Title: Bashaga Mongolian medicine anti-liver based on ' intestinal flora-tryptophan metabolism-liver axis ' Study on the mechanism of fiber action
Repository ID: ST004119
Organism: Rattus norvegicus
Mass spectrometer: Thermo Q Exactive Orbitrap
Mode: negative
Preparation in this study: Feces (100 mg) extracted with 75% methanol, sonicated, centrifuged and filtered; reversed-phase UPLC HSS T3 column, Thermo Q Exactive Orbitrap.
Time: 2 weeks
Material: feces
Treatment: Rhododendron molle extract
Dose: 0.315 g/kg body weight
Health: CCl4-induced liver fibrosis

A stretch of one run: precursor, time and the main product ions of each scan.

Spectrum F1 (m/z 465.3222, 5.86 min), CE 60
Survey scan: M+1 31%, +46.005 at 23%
(376.1123 530)
(344.2194 589)
(317.1482 524)
(196.9256 557)
(96.9584 1000)
(57.0329 611)

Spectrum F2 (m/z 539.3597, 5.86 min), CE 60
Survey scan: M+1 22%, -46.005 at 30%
(521.0683 75)
(411.7160 76)
(200.9660 63)
(147.0446 66)
(126.1010 64)
(115.8904 74)
(106.9859 64)
(98.9543 338)
(96.9586 1000)
(81.9516 106)
(80.9639 96)
(79.9557 423)
(61.9868 159)

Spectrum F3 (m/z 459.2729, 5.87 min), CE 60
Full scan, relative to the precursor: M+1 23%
(433.9009 880)
(346.8032 1000)
(323.2387 852)
(208.9503 944)
(94.1071 789)

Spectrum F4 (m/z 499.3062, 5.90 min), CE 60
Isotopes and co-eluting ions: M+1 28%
(499.3065 1000)
(186.7945 406)
(107.8672 377)
(82.9662 338)
(80.9635 807)
(71.8975 367)
(61.9868 695)

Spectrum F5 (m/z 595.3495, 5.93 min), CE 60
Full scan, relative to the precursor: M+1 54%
(501.0702 118)
(490.3723 115)
(391.3552 114)
(259.1811 118)
(134.0960 940)
(124.0760 156)
(106.0647 154)
(94.0648 223)
(59.0124 1000)

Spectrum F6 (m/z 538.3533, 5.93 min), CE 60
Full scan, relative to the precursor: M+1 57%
(521.0524 32)
(508.2445 52)
(350.9991 29)
(227.1718 27)
(198.0667 31)
(191.9726 39)
(164.0706 42)
(147.0437 176)
(118.1514 25)
(96.9587 1000)
(95.9508 118)
(93.9946 25)
(93.0757 25)
(80.9638 38)
(79.9558 435)
(78.9575 42)

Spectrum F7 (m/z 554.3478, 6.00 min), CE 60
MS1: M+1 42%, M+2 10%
(336.3327 170)
(163.0386 201)
(119.0488 1000)
(96.9586 763)
(93.0329 216)
(79.9559 177)
(74.0232 158)
(61.9868 757)

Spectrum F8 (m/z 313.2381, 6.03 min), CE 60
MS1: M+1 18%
(313.2378 1000)
(181.2074 519)
(131.0285 551)
(96.9586 561)
(70.9297 391)

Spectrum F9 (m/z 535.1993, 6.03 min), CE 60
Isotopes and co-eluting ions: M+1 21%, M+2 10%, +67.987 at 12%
(445.1984 269)
(389.2667 209)
(247.2550 200)
(224.8927 190)
(121.9549 196)
(116.1590 205)
(98.9857 178)
(79.9558 246)
(61.9868 1000)

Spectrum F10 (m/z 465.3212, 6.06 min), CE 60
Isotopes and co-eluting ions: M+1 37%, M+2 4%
(431.4229 486)
(429.0563 488)
(316.3204 473)
(135.0419 517)
(96.9583 842)
(95.0484 572)
(61.9870 432)
(61.9800 371)
(57.0330 1000)
(50.9297 380)

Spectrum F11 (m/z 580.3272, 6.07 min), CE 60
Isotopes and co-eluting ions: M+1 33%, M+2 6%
(560.0410 46)
(513.8757 57)
(511.0455 49)
(233.8725 47)
(146.0603 82)
(144.0441 507)
(131.0365 62)
(116.0492 1000)
(61.9868 45)

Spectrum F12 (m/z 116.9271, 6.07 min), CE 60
(116.9268 142)
(100.9244 34)
(99.9243 1000)
(92.3427 98)
(88.3586 22)

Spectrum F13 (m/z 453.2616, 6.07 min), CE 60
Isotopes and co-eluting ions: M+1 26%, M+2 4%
(368.7523 36)
(289.7989 33)
(177.1475 30)
(78.9575 1000)
(77.8987 36)
(61.9868 153)

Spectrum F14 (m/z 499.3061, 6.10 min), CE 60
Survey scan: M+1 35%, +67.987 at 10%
(407.2903 227)
(338.0131 266)
(127.9502 241)
(96.0747 251)
(61.9868 1000)

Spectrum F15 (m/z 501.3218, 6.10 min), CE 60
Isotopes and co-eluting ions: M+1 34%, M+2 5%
(501.3243 366)
(366.9836 206)
(203.3296 188)
(123.8041 179)
(92.3457 226)
(92.3407 502)
(61.9869 1000)

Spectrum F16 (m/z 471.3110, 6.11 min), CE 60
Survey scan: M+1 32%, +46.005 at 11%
(471.3097 109)
(420.8320 136)
(222.0545 102)
(96.9586 1000)
(83.9474 111)
(79.9554 117)
(63.9486 86)

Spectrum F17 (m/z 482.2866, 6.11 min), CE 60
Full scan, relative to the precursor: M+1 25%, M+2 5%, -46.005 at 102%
(61.9869 1000)

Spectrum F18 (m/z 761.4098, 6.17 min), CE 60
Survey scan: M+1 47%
(715.0286 355)
(141.9791 267)
(67.0467 237)
(59.0124 1000)
(57.0329 452)
(55.9131 208)

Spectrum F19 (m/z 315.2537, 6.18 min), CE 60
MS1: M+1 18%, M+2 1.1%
(315.2528 834)
(186.9641 748)
(96.9583 1000)
(86.0947 653)
(79.9556 900)
(65.0388 727)

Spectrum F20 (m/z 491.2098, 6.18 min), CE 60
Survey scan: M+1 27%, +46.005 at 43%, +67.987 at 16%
(439.2986 841)
(368.9601 916)
(322.6774 847)
(211.1266 913)
(146.8872 794)
(78.9574 1000)
(56.0637 622)

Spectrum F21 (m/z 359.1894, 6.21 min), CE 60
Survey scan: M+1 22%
(186.5960 30)
(121.3712 29)
(92.3456 55)
(92.3400 66)
(79.9559 1000)
(51.8612 26)

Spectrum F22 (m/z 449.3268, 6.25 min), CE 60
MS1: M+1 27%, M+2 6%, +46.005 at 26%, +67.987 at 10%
(328.4296 321)
(323.6862 247)
(274.2973 264)
(169.5222 256)
(97.1704 208)
(92.3451 1000)
(92.3392 529)
(81.2869 205)
(77.3454 233)
(71.5097 214)

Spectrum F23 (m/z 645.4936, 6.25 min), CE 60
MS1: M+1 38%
(624.2739 570)
(621.8542 521)
(294.8615 440)
(155.0587 410)
(61.9868 1000)

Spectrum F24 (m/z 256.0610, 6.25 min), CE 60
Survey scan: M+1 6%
(141.6239 36)
(129.6644 38)
(95.8458 40)
(93.0330 456)
(92.3435 86)
(92.0490 1000)
(81.6859 41)
(60.6323 33)
(51.1606 34)

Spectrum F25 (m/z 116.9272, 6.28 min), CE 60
(116.9273 151)
(100.9243 90)
(99.9243 1000)
(92.3430 113)

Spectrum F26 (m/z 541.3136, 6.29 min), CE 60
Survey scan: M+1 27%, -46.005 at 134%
(521.0750 298)
(495.5738 229)
(361.3055 264)
(169.8493 253)
(96.9585 1000)
(94.0265 217)
(79.0234 206)
(61.9867 552)

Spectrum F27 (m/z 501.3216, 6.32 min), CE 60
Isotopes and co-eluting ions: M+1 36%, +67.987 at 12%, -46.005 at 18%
(152.9061 482)
(140.1538 457)
(120.8766 540)
(61.9867 1000)
(53.9367 454)

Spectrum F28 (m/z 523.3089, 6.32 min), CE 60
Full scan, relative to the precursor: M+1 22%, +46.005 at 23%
(356.1828 146)
(96.9586 640)
(79.9557 1000)
(78.9574 309)
(69.1031 134)
(61.9867 284)

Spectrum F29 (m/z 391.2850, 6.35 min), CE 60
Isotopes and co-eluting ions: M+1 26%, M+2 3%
(391.2843 1000)
(351.8284 301)
(345.2805 435)
(186.9002 322)
(116.8672 253)
(69.0331 332)

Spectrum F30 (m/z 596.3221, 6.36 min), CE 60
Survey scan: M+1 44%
(324.6933 161)
(160.0391 1000)
(156.9647 193)
(156.9511 232)
(132.0444 608)
